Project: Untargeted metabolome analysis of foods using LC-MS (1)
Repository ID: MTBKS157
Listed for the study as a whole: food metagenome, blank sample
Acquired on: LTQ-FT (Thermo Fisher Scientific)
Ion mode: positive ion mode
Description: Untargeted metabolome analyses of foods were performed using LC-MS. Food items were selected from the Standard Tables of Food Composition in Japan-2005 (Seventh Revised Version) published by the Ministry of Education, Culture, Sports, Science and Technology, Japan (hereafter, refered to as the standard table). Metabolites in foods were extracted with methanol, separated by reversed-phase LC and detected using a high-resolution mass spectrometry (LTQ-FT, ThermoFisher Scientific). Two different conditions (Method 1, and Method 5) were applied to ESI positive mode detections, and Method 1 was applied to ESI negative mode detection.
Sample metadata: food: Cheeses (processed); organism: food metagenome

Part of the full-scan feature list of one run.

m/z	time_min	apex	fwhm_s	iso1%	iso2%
1007.050	54.22	1.8e7	28	15	-
1342.101	54.22	1.8e7	28	-	-
1006.800	54.22	1.5e7	23	102	-
1007.550	54.22	9.6e6	28	5	-
1006.550	54.22	6.8e6	23	-	-
1342.393	54.29	2.0e7	28	-	-
1342.697	54.29	1.6e7	28	-	-
1343.017	54.29	1.1e7	28	-	-
1348.063	54.29	2.1e6	31	-	-
788.435	54.29	1.6e6	21	-	-
985.293	54.35	9.6e6	24	15	-
1313.064	54.35	8.9e6	24	-	-
985.043	54.35	8.7e6	24	89	-
985.794	54.35	5.4e6	24	-	-
984.793	54.35	4.0e6	24	-	-
1313.387	54.42	1.0e7	24	-	-
1313.713	54.42	8.6e6	24	-	-
1314.043	54.42	5.7e6	24	-	-
1319.063	54.42	2.0e6	28	-	-
1318.736	54.42	1.7e6	24	-	-
1319.385	54.42	1.6e6	24	-	-
952.533	54.50	2.3e6	25	10	-
1269.043	54.50	2.2e6	20	222	-
952.282	54.50	2.2e6	25	85	-
878.432	54.55	2.7e6	21	50	14
970.539	54.70	1.4e6	17	167	-
1002.562	54.77	3.2e6	24	11	-
1336.106	54.77	2.8e6	31	-	-
1002.312	54.77	2.6e6	24	102	-
1336.723	54.77	2.6e6	24	-	-
1003.062	54.77	1.7e6	24	-	-
1336.409	54.84	3.2e6	24	-	-
1337.043	54.84	1.7e6	24	-	-
600.310	54.89	2.6e6	23	71	-
1199.614	54.89	2.3e6	23	75	30
1199.616	55.56	1.5e6	20	78	32
600.311	55.56	1.5e6	20	78	-
832.444	55.76	1.8e7	18	92	-
840.957	55.76	2.2e6	18	93	-
1092.085	56.22	2.3e6	23	19	-
1455.825	56.22	2.3e6	27	-	-
1091.833	56.22	1.9e6	23	117	-
1092.586	56.22	1.5e6	23	6	-
1379.409	57.57	5.6e6	16	-	-
1034.808	57.64	4.1e6	25	17	-
1034.558	57.64	3.4e6	25	105	-
1035.310	57.64	2.4e6	25	4	-
1034.307	57.64	1.5e6	25	-	-
1124.566	62.43	3.8e6	21	66	25
562.787	62.43	3.3e6	21	67	-
1141.595	62.43	1.4e6	21	71	25
253.085	73.12	9.3e6	30	18	2
505.163	73.12	1.8e6	22	35	7
480.309	88.23	1.7e6	37	26	5
742.539	95.41	1.0e7	345	46	14
716.524	95.41	5.8e6	230	44	15
675.545	95.41	2.6e6	41	43	-
283.263	95.41	1.7e6	29	21	2
1054.827	101.01	1.4e6	16	75	34
